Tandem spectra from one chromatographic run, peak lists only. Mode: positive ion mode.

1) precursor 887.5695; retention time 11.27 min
591.260 (100), 609.271 (51), 592.264 (44), 887.569 (30), 610.275 (23), 608.263 (17), 869.557 (11), 531.240 (11), 549.249 (10), 559.235 (9), 870.559 (8), 593.265 (7), 550.253 (4), 532.241 (4), 560.242 (4), 548.242 (3), 611.277 (3), 590.255 (3)

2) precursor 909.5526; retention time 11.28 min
631.252 (100), 909.549 (92), 632.259 (44), 613.243 (19), 537.228 (19), 555.236 (18), 587.263 (15), 581.211 (15), 538.234 (9), 614.245 (9), 556.245 (9), 633.254 (8), 582.219 (8), 588.270 (5), 599.228 (3), 511.247 (3)

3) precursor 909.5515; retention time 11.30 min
631.254 (100), 909.552 (88), 632.255 (42), 537.228 (27), 555.236 (24), 613.241 (18), 587.262 (16), 581.216 (15), 538.228 (11), 556.243 (9), 614.251 (8), 633.260 (7), 588.264 (5), 582.235 (4), 582.204 (4), 511.248 (3), 557.241 (3), 569.251 (3)

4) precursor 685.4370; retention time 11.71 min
685.439 (100), 683.533 (15), 275.161 (12), 317.879 (8), 195.971 (4), 295.900 (4), 683.441 (4), 226.954 (3), 368.944 (3)

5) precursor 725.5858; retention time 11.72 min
685.435 (100), 317.208 (78), 725.585 (77), 686.439 (38), 318.212 (17), 687.443 (14), 317.877 (9), 226.951 (8), 688.443 (5)

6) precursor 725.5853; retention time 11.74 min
685.437 (100), 686.440 (32), 725.585 (29), 317.208 (22), 687.444 (9), 318.211 (4), 551.329 (2), 226.951 (1), 685.349 (1)

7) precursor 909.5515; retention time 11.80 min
631.255 (100), 909.551 (71), 632.258 (43), 581.213 (17), 555.240 (14), 633.251 (9), 741.580 (7), 599.228 (7), 613.242 (6), 556.238 (4), 587.269 (4), 537.219 (3), 600.224 (3), 582.230 (3), 583.216 (3), 572.236 (2), 533.258 (2)

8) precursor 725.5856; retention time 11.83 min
725.587 (100), 317.209 (74), 318.211 (17), 685.437 (6), 686.438 (2), 317.879 (2), 723.577 (2)

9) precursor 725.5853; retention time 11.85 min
725.584 (100), 317.209 (81), 318.212 (18), 685.434 (4), 319.215 (2), 686.435 (1), 325.940 (1), 393.922 (1)

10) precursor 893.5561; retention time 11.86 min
539.243 (100), 540.246 (34), 893.561 (28), 615.256 (24), 616.258 (11), 889.575 (7), 541.247 (6), 741.584 (5), 725.588 (4), 583.234 (3), 617.266 (3), 610.272 (3), 611.273 (3), 614.247 (3), 726.572 (3), 571.267 (3), 890.584 (3), 584.245 (3)

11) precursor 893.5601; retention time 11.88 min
539.242 (100), 540.246 (42), 893.557 (27), 615.260 (21), 616.255 (7), 541.245 (7), 614.245 (4), 741.575 (4), 583.230 (3), 743.592 (2), 617.257 (2), 538.233 (2), 570.250 (2), 725.586 (2), 317.881 (1), 889.576 (1), 333.201 (1), 584.224 (1)

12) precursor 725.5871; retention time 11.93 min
725.586 (100), 317.209 (67), 318.212 (14), 319.217 (2), 317.882 (1), 686.448 (1)

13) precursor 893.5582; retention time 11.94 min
539.243 (100), 540.246 (41), 893.556 (33), 615.259 (25), 616.266 (12), 541.247 (7), 614.251 (4), 583.233 (3), 617.265 (2), 584.235 (2), 725.589 (2), 538.238 (2), 570.268 (1), 555.231 (1)

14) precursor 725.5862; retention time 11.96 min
725.586 (100), 317.209 (96), 318.212 (18), 319.216 (2)

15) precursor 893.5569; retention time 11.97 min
539.242 (100), 540.245 (39), 893.558 (34), 615.258 (24), 616.261 (11), 541.246 (7), 583.235 (4), 614.253 (4), 617.263 (3), 538.235 (2), 542.246 (2), 584.235 (2), 570.258 (1), 555.231 (1)

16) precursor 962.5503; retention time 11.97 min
539.243 (100), 893.559 (88), 894.558 (44), 615.260 (37), 540.246 (32), 915.536 (17), 895.563 (16), 616.263 (13), 561.227 (10), 916.541 (10), 619.231 (7), 725.584 (6), 614.250 (6), 917.543 (6), 541.248 (6), 605.202 (5), 226.953 (5), 726.580 (5)

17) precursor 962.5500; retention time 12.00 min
539.243 (100), 893.554 (88), 615.257 (42), 894.559 (34), 540.243 (31), 915.540 (20), 895.562 (13), 616.266 (12), 725.585 (11), 541.252 (10), 916.537 (9), 561.224 (8), 619.229 (6), 726.590 (6), 559.516 (6), 605.226 (6), 614.245 (5), 933.548 (5)

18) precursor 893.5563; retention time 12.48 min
539.244 (100), 893.558 (45), 540.244 (34), 615.259 (33), 616.267 (15), 541.245 (8), 583.240 (6), 614.251 (4), 617.271 (4), 584.231 (3), 741.579 (3), 725.579 (2)

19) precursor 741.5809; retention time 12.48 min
741.581 (100), 333.204 (54), 334.207 (14), 739.567 (3)

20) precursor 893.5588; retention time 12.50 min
539.242 (100), 893.556 (54), 615.260 (41), 540.247 (37), 616.259 (21), 541.240 (9), 583.232 (6), 726.580 (5), 617.269 (5), 725.586 (4), 741.571 (3), 614.242 (3), 538.230 (2), 584.234 (2)

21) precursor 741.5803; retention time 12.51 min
741.580 (100), 333.202 (54), 334.207 (11), 739.600 (5), 729.158 (4), 317.875 (4), 728.831 (3), 368.948 (2)

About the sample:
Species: Camellia sinensis
Acquired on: maXis
Run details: brand: Allegro; strain: Oolong tea; extract: ethanol-water (19:1); method: C18 RP-UHPLC, maXis Impact HD, ESI positive; material: dry tea leaves; treatment: no brewing (dry leaves)
Data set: Sytem wide MS class 2018 Food group 5 tea
